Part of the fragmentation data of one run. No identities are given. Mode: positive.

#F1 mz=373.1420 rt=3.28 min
116.070 [14] 120.081 [12] 123.027 [7] 132.078 [13] 143.116 [15]
149.121 [8] 150.091 [11] 161.912 [7] 166.084 [9] 168.102 [55]
171.076 [11] 187.100 [8] 228.031 [8] 229.154 [15] 231.133 [9]
233.165 [14] 244.108 [17] 254.722 [9] 263.138 [10] 286.727 [8]
291.167 [17] 293.188 [100] 294.176 [10] 323.092 [10] 326.202 [11]
348.667 [7] 367.081 [14] 371.167 [8]

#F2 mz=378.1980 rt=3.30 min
86.099 [18] 115.088 [16] 119.082 [15] 120.080 [13] 170.044 [12]
171.101 [13] 175.114 [11] 201.119 [10] 203.101 [11] 203.121 [18]
211.144 [14] 229.154 [14] 233.130 [18] 245.122 [11] 247.145 [13]
255.160 [14] 257.182 [12] 258.222 [12] 263.142 [12] 281.149 [48]
314.180 [12] 325.197 [14] 341.128 [18] 367.211 [11] 369.176 [15]
376.186 [28] 376.223 [45] 378.198 [100]

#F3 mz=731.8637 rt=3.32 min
86.100 [27] 120.089 [21] 136.076 [34] 169.061 [21] 221.128 [24]
230.116 [24] 237.088 [21] 287.094 [31] 303.171 [37] 313.104 [21]
374.203 [24] 378.200 [29] 410.170 [34] 449.200 [22] 461.558 [21]
471.198 [19] 503.204 [19] 515.238 [24] 534.248 [29] 612.733 [21]
649.294 [21] 676.349 [36] 683.777 [19] 688.430 [19] 728.866 [24]
729.394 [22] 730.240 [25] 731.870 [100]

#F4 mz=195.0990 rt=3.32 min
117.992 [7] 120.086 [11] 142.017 [8] 151.116 [6] 164.075 [9]
177.041 [3] 178.111 [7] 180.099 [5] 195.100 [100]

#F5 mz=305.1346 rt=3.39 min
111.076 [2] 120.080 [6] 124.071 [3] 125.077 [3] 136.114 [2]
143.123 [2] 144.104 [3] 166.090 [4] 175.010 [3] 180.103 [24]
181.106 [4] 186.126 [2] 187.062 [3] 192.113 [3] 193.104 [3]
213.109 [3] 225.042 [3] 235.112 [3] 239.056 [2] 245.120 [3]
251.117 [3] 261.137 [3] 261.198 [3] 265.048 [3] 269.193 [2]
269.231 [2] 303.168 [12] 305.135 [100]

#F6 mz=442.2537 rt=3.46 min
86.098 [21] 116.072 [85] 120.085 [12] 136.075 [15] 197.132 [7]
200.126 [44] 203.124 [6] 215.139 [64] 216.142 [15] 228.123 [62]
229.133 [10] 245.186 [13] 261.153 [7] 314.194 [8] 326.979 [6]
327.192 [100] 328.195 [19] 329.218 [8] 361.141 [15] 369.239 [12]
379.162 [7] 409.233 [8] 423.262 [8] 439.287 [8] 440.156 [7]
440.234 [12] 440.283 [14] 442.253 [16]

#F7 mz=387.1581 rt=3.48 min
83.087 [4] 120.082 [4] 121.092 [2] 124.078 [4] 126.093 [8]
130.062 [4] 139.091 [2] 143.087 [2] 162.093 [2] 180.102 [100]
181.107 [7] 263.092 [2] 293.161 [2] 303.170 [13] 304.166 [4]
305.183 [15] 306.192 [6] 363.245 [3] 385.078 [2] 385.167 [5]
385.202 [5]

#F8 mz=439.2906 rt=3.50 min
86.099 [26] 110.075 [11] 116.071 [43] 117.076 [10] 120.085 [12]
183.151 [14] 187.112 [16] 200.126 [31] 209.109 [13] 211.144 [50]
212.148 [10] 215.138 [60] 228.120 [39] 229.155 [26] 235.888 [9]
273.193 [10] 294.140 [9] 303.175 [9] 316.674 [9] 321.100 [11]
324.230 [34] 325.229 [12] 326.205 [35] 327.191 [63] 420.183 [13]
423.211 [9] 437.246 [13] 439.294 [100]

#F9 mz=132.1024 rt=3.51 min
86.097 [67] 90.945 [6] 113.966 [5] 132.102 [100]

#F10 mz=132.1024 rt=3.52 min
86.099 [100] 104.580 [15] 118.388 [7] 119.535 [10] 132.101 [75]

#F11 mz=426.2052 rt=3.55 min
86.098 [7] 120.085 [4] 121.086 [5] 126.091 [5] 136.080 [3]
145.055 [3] 180.069 [6] 180.102 [100] 181.103 [8] 195.109 [2]
197.127 [3] 211.154 [3] 213.125 [4] 255.130 [3] 272.173 [3]
305.184 [51] 306.186 [10] 353.269 [3] 371.256 [9] 372.263 [4]
379.158 [4] 384.728 [3] 389.268 [4] 399.177 [3] 400.230 [4]
408.218 [4] 424.184 [27] 424.244 [3]

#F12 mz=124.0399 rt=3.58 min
81.073 [3] 96.063 [4] 124.040 [100]

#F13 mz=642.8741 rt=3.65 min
175.118 [6] 181.106 [5] 183.149 [7] 184.112 [5] 187.144 [8]
195.075 [22] 211.145 [9] 212.102 [10] 229.168 [5] 249.163 [7]
251.123 [6] 254.112 [6] 255.143 [11] 257.128 [6] 272.170 [6]
279.103 [6] 295.148 [8] 296.130 [9] 300.166 [6] 356.220 [5]
371.180 [5] 428.224 [5] 452.225 [5] 453.143 [5] 456.291 [8]
486.307 [9] 528.812 [5] 642.872 [100]

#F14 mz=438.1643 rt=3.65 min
110.071 [9] 130.088 [14] 170.082 [8] 171.071 [8] 183.145 [9]
211.145 [21] 213.127 [12] 229.155 [25] 233.166 [15] 244.134 [11]
265.157 [13] 269.188 [11] 271.205 [9] 293.089 [21] 305.092 [18]
323.100 [19] 341.810 [8] 369.233 [10] 387.255 [15] 405.270 [8]
412.158 [8] 418.210 [16] 419.246 [9] 420.163 [19] 435.239 [10]
436.223 [18] 436.273 [9] 438.166 [100]

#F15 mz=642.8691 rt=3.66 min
125.070 [5] 130.048 [5] 181.099 [5] 195.077 [9] 211.149 [4]
212.098 [9] 213.125 [5] 229.154 [5] 251.116 [9] 255.146 [9]
272.169 [7] 278.111 [6] 279.089 [6] 294.178 [8] 295.141 [18]
296.131 [4] 312.191 [7] 313.144 [4] 313.201 [4] 348.723 [4]
408.223 [10] 442.727 [5] 486.297 [5] 521.120 [4] 625.313 [5]
640.661 [5] 641.298 [6] 642.872 [100]

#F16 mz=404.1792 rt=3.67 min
97.971 [6] 116.072 [16] 146.066 [7] 170.062 [11] 211.106 [6]
225.155 [8] 227.106 [6] 229.155 [100] 230.115 [13] 231.110 [8]
235.182 [7] 245.116 [7] 247.130 [6] 256.186 [7] 259.114 [6]
261.115 [9] 271.105 [10] 271.122 [9] 289.114 [18] 307.129 [11]
323.212 [7] 337.210 [11] 354.220 [6] 369.245 [8] 385.235 [6]
386.164 [21] 402.187 [9] 404.177 [35]

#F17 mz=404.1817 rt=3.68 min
119.090 [4] 120.078 [4] 135.114 [4] 146.063 [6] 160.122 [7]
185.136 [5] 229.154 [100] 230.159 [12] 234.128 [4] 243.174 [4]
255.094 [4] 257.054 [4] 269.094 [4] 292.154 [6] 307.094 [4]
318.200 [4] 339.223 [4] 349.204 [7] 363.206 [4] 369.244 [4]
375.066 [4] 384.199 [4] 385.214 [4] 386.172 [10] 387.153 [4]
393.161 [4] 396.709 [5] 404.178 [24]

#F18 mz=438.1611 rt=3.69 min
80.061 [17] 86.099 [28] 120.080 [19] 149.014 [15] 161.042 [17]
180.099 [31] 207.082 [20] 216.099 [17] 217.156 [17] 229.153 [53]
249.111 [15] 302.115 [18] 319.112 [17] 367.190 [17] 371.254 [18]
374.672 [15] 383.262 [22] 385.242 [17] 386.233 [15] 387.261 [22]
409.180 [15] 420.154 [23] 422.258 [16] 429.036 [16] 436.181 [21]
436.239 [24] 436.281 [28] 438.155 [100]

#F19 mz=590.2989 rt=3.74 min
86.098 [18] 97.064 [8] 110.079 [12] 120.083 [16] 136.075 [9]
155.120 [20] 170.061 [10] 185.095 [10] 187.142 [8] 203.120 [29]
213.125 [100] 214.129 [9] 215.139 [13] 229.106 [8] 231.115 [25]
234.116 [10] 279.115 [8] 328.170 [8] 423.704 [8] 453.093 [8]
477.259 [9] 486.756 [12] 501.260 [11] 558.727 [10] 562.223 [8]
572.620 [12] 587.324 [9] 590.305 [84]

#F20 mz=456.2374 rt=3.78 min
86.099 [17] 110.071 [10] 116.072 [100] 132.099 [11] 133.099 [10]
145.036 [9] 146.098 [11] 159.990 [9] 182.117 [20] 183.147 [19]
185.171 [10] 214.104 [12] 215.146 [15] 217.080 [14] 229.159 [19]
235.979 [9] 245.193 [13] 341.173 [23] 370.135 [12] 394.215 [16]
403.251 [12] 420.169 [10] 449.329 [13] 449.721 [11] 453.204 [20]
454.175 [10] 454.211 [38] 456.240 [16]

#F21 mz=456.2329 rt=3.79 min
102.057 [13] 116.072 [100] 117.103 [14] 120.083 [16] 129.105 [12]
130.871 [14] 154.087 [12] 155.085 [22] 168.101 [15] 185.163 [17]
199.183 [14] 213.164 [17] 231.164 [12] 235.123 [12] 239.179 [14]
245.189 [18] 307.211 [16] 311.086 [14] 341.174 [26] 343.188 [12]
345.184 [13] 350.202 [13] 381.880 [13] 383.265 [14] 447.234 [12]
453.213 [32] 454.142 [13] 454.256 [22]

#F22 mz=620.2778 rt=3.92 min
84.082 [10] 121.084 [9] 130.063 [11] 159.091 [9] 185.091 [30]
187.107 [21] 191.121 [11] 195.082 [7] 217.132 [55] 219.078 [7]
233.094 [11] 243.078 [8] 245.127 [29] 261.098 [9] 263.140 [7]
318.186 [9] 340.130 [7] 343.163 [14] 360.196 [29] 374.177 [10]
431.267 [8] 490.180 [7] 505.210 [17] 602.265 [14] 618.244 [9]
618.307 [9] 618.341 [7] 620.276 [100]

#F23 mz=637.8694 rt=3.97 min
86.098 [23] 116.071 [25] 136.079 [37] 158.092 [33] 173.089 [18]
199.178 [49] 213.099 [21] 215.117 [18] 227.170 [38] 228.178 [18]
229.151 [26] 229.760 [20] 256.100 [20] 256.143 [26] 259.105 [20]
267.144 [20] 268.139 [37] 312.227 [23] 326.243 [52] 367.178 [21]
425.316 [21] 524.793 [28] 597.182 [19] 634.305 [18] 634.865 [18]
635.326 [31] 635.380 [18] 637.866 [100]

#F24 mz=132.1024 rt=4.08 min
86.099 [100] 87.099 [7] 90.950 [5] 113.964 [11] 132.104 [93]

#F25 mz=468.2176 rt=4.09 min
120.083 [5] 126.093 [4] 129.107 [3] 132.093 [2] 159.096 [3]
162.091 [2] 168.074 [2] 180.102 [100] 181.104 [10] 189.111 [3]
199.181 [4] 214.053 [2] 219.083 [2] 267.188 [3] 290.099 [2]
294.678 [2] 303.173 [3] 304.180 [2] 305.187 [28] 306.188 [7]
307.193 [2] 322.181 [2] 325.172 [2] 388.225 [2] 425.243 [2]
465.190 [2] 465.315 [2] 466.188 [6]

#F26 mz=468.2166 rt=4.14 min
86.100 [6] 120.084 [3] 124.076 [3] 146.029 [3] 168.066 [3]
175.088 [3] 180.102 [100] 181.103 [4] 207.057 [3] 245.057 [3]
291.194 [4] 293.179 [3] 295.219 [4] 303.187 [3] 305.137 [5]
305.182 [16] 306.182 [5] 342.162 [3] 345.142 [11] 347.165 [7]
373.942 [3] 427.271 [3] 429.256 [3] 445.168 [3] 448.311 [3]
465.244 [6] 466.208 [9] 468.220 [4]

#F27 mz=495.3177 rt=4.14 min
116.072 [5] 122.029 [6] 134.094 [5] 136.078 [6] 156.143 [7]
184.071 [27] 184.136 [7] 207.110 [5] 213.124 [100] 214.130 [14]
215.126 [5] 219.946 [4] 283.195 [5] 286.927 [5] 301.114 [5]
312.187 [16] 332.178 [6] 365.244 [5] 378.213 [6] 379.207 [7]
380.253 [5] 396.230 [7] 443.292 [5] 476.077 [5] 492.190 [6]
492.282 [5] 493.231 [7] 493.283 [5]

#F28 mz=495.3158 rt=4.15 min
110.066 [4] 125.025 [4] 139.078 [4] 156.135 [4] 161.136 [4]
169.132 [4] 184.072 [14] 184.143 [4] 213.123 [100] 214.127 [6]
251.030 [4] 269.008 [5] 283.169 [5] 285.170 [5] 297.153 [4]
304.160 [16] 311.226 [4] 312.197 [6] 346.156 [4] 346.686 [5]
357.147 [7] 401.184 [4] 431.268 [4] 455.237 [5] 464.277 [4]
478.293 [4] 480.273 [4] 493.256 [7]

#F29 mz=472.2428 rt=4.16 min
86.098 [16] 146.029 [6] 177.127 [6] 179.103 [6] 180.102 [100]
181.101 [20] 201.120 [7] 203.109 [7] 217.136 [8] 247.090 [12]
253.179 [8] 287.132 [6] 303.171 [34] 304.172 [6] 307.199 [7]
312.109 [6] 345.148 [12] 346.149 [13] 347.162 [35] 348.163 [10]
351.181 [14] 433.157 [10] 451.170 [19] 456.278 [6] 463.891 [6]
469.888 [6] 470.229 [11] 472.244 [62]

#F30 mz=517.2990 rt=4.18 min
107.088 [9] 126.022 [24] 159.112 [13] 162.061 [10] 183.112 [13]
185.079 [10] 185.128 [11] 187.141 [16] 214.143 [14] 215.122 [13]
227.139 [10] 231.138 [9] 277.183 [16] 281.189 [12] 319.109 [11]
323.191 [16] 404.253 [15] 420.248 [10] 421.265 [11] 462.260 [22]
465.262 [12] 480.279 [60] 481.287 [11] 482.272 [17] 496.245 [9]
497.234 [9] 515.229 [13] 517.298 [100]

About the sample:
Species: Mus musculus
MS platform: maXis
Preparation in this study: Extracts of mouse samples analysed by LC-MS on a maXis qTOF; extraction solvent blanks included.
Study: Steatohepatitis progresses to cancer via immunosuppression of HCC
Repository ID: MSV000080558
